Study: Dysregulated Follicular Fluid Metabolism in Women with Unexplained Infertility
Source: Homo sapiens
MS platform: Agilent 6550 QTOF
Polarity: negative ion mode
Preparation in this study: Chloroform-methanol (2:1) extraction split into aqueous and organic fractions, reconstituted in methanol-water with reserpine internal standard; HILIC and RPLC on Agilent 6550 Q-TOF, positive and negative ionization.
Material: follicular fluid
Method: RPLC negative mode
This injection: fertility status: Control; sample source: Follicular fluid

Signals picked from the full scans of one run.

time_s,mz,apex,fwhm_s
422,338.9888,2.5e3,206
422,174.9509,2.3e3,182
422,300.9910,2.2e3,35
422,491.2832,2.0e3,35
422,465.2968,1.6e3,24
422,554.9963,1.4e3,45
422,143.8614,1.3e3,180
422,377.2480,1.2e3,13
422,378.0949,1.2e3,52
424,311.2153,4.3e3,45
424,344.9877,2.9e3,156
424,252.9864,2.0e3,191
424,543.0098,1.9e3,48
424,246.9923,1.8e3,39
424,256.9783,1.6e3,19
424,585.0074,1.3e3,35
424,256.9962,1.3e3,19
424,234.9920,1.3e3,59
424,152.9913,1.0e3,52
424,168.8303,8.9e2,73
424,140.9133,8.6e2,32
424,459.2672,8.5e2,31
424,199.1656,8.2e2,20
427,713.4598,2.5e3,10
427,223.1646,1.6e3,26
427,554.2907,1.2e3,27
427,238.0877,1.1e3,62
430,415.2072,4.0e3,45
430,362.9912,3.8e3,145
430,298.9855,2.9e3,114
430,350.9901,2.8e3,172
430,205.8338,2.1e3,255
430,196.9809,1.5e3,106
430,489.2972,1.2e3,20
430,598.9969,1.2e3,58
430,349.2038,8.6e2,21
432,479.0043,2.6e3,26
432,320.9866,2.3e3,116
432,489.2618,1.7e3,37
432,122.8900,1.6e3,203
432,202.9883,1.5e3,123
432,604.9996,1.1e3,35
432,169.0044,9.4e2,38
432,613.2226,8.9e2,22
432,283.1833,8.8e2,25
432,631.0002,8.6e2,26
432,189.8638,8.1e2,24
435,348.9855,4.0e3,137
435,430.9934,2.5e3,67
435,460.9970,2.3e3,49
435,267.1898,2.2e3,49
435,433.2710,1.5e3,31
435,152.9889,1.1e3,44
435,525.2066,1.1e3,36
435,193.0789,9.9e2,15
435,461.2839,9.2e2,41
437,496.3240,3.5e3,21
437,583.2445,3.4e3,29
437,977.4297,3.3e3,31
437,424.2376,2.5e3,65
437,238.9887,1.9e3,88
437,214.9901,1.9e3,163
437,244.9786,1.8e3,61
437,208.9984,1.1e3,64
437,220.9966,1.1e3,29
437,975.4170,9.4e2,16
437,508.0208,7.7e2,22
441,368.9861,4.5e3,133
441,318.9867,2.9e3,228
441,346.9864,2.9e3,170
441,310.9871,2.6e3,119
441,474.2291,2.2e3,34
441,327.1566,2.1e3,71
441,294.9849,1.9e3,26
441,425.2506,1.6e3,21
441,476.2283,1.2e3,28
441,477.3071,1.0e3,24
444,336.9857,3.7e3,188
444,316.9804,3.6e3,197
444,407.2708,3.4e3,29
444,382.9921,3.0e3,85
444,306.9866,2.7e3,155
444,292.9807,2.7e3,227
444,326.9855,2.6e3,183
444,472.2852,2.2e3,46
444,186.9928,1.7e3,127
444,385.1964,1.6e3,46
444,256.9857,1.4e3,28
444,428.2120,1.4e3,63
444,196.9975,1.2e3,24
447,354.9825,3.9e3,127
447,304.9808,3.8e3,171
447,330.9848,3.2e3,163
447,436.9956,3.1e3,44
447,480.2533,2.2e3,44
447,593.0075,1.5e3,43
447,596.9981,1.5e3,19
447,479.3274,1.5e3,56
447,619.0059,1.0e3,48
448,443.2492,3.7e3,22
448,420.9903,3.5e3,162
448,485.0002,3.1e3,67
448,547.0090,2.7e3,53
448,300.9860,2.4e3,19
448,312.9910,2.2e3,117
448,262.9885,2.0e3,51
448,285.1998,1.6e3,56
448,604.2437,1.3e3,29
448,208.9799,1.3e3,64
448,625.0117,1.3e3,29
448,233.8600,1.0e3,26
451,465.2617,4.2e3,60
451,440.9902,3.9e3,264
451,342.9819,3.8e3,125
451,394.9878,3.8e3,135
451,378.9888,3.7e3,103
451,429.2547,3.5e3,46
451,328.9804,3.2e3,89
451,428.9917,3.2e3,66
451,164.9220,3.2e3,407
451,248.9879,2.6e3,59
451,243.1903,2.2e3,48
451,497.2834,2.1e3,19
451,475.2943,1.7e3,39
451,448.1287,1.5e3,43
451,613.3480,1.4e3,14
451,492.2638,1.1e3,31
455,447.3000,5.0e3,66
455,329.2045,3.6e3,39
455,317.2050,3.6e3,41
455,358.9864,3.4e3,148
455,388.9876,3.2e3,144
455,478.9969,2.6e3,65
455,280.9860,2.5e3,35
455,244.9826,1.9e3,35
455,142.9884,1.7e3,110
455,631.0109,1.3e3,22
455,283.2581,1.2e3,32
455,385.2652,1.2e3,27
455,144.9883,1.2e3,112
455,505.0818,9.2e2,33
455,461.2360,8.9e2,44
455,606.2409,8.9e2,24
455,159.8525,7.8e2,25
458,427.2076,5.0e3,55
458,417.2895,5.0e3,35
458,386.9853,3.9e3,112
458,500.9958,3.3e3,35
458,290.9834,3.0e3,218
458,624.3248,2.6e3,29
458,314.9836,2.5e3,173
458,539.2281,2.3e3,43
458,343.2162,1.8e3,43
458,474.2961,1.1e3,27
458,500.2439,9.6e2,19
458,477.1522,9.6e2,28
458,238.0859,7.8e2,25
461,374.9846,4.4e3,142
461,399.2810,3.5e3,39
461,462.9950,3.0e3,73
461,526.9988,2.8e3,38
461,332.9853,2.4e3,110
461,341.1715,2.3e3,49
461,339.1566,1.6e3,39
461,288.9904,1.6e3,126
461,430.2609,1.4e3,24
461,225.1800,1.2e3,37
461,541.3224,1.1e3,33
465,504.9959,4.6e3,120
465,360.9854,4.1e3,113
465,340.9842,3.6e3,163
465,408.9864,3.6e3,136
465,426.9885,3.6e3,144
465,361.2294,3.3e3,43
465,510.9993,3.2e3,67
465,495.0007,2.5e3,66
465,162.9942,1.8e3,170
465,194.9838,1.7e3,128
465,210.9956,1.5e3,42
465,359.2132,1.1e3,25
465,580.3037,1.0e3,19
468,372.9879,3.8e3,140
468,414.9886,3.5e3,116
468,366.9850,3.4e3,139
468,282.9770,2.1e3,87
468,339.2431,2.1e3,37
468,627.3635,1.8e3,28
468,198.9924,1.3e3,24
468,206.9833,1.2e3,63
471,400.9900,4.7e3,116
471,398.9878,4.0e3,110
471,446.9918,3.3e3,182
471,463.2511,3.0e3,61
471,402.9884,3.0e3,187
471,370.9881,3.0e3,151
471,231.8726,2.7e3,147
471,455.1496,2.2e3,44
471,228.8792,2.2e3,146
471,457.2509,1.9e3,46
471,491.2847,1.9e3,21
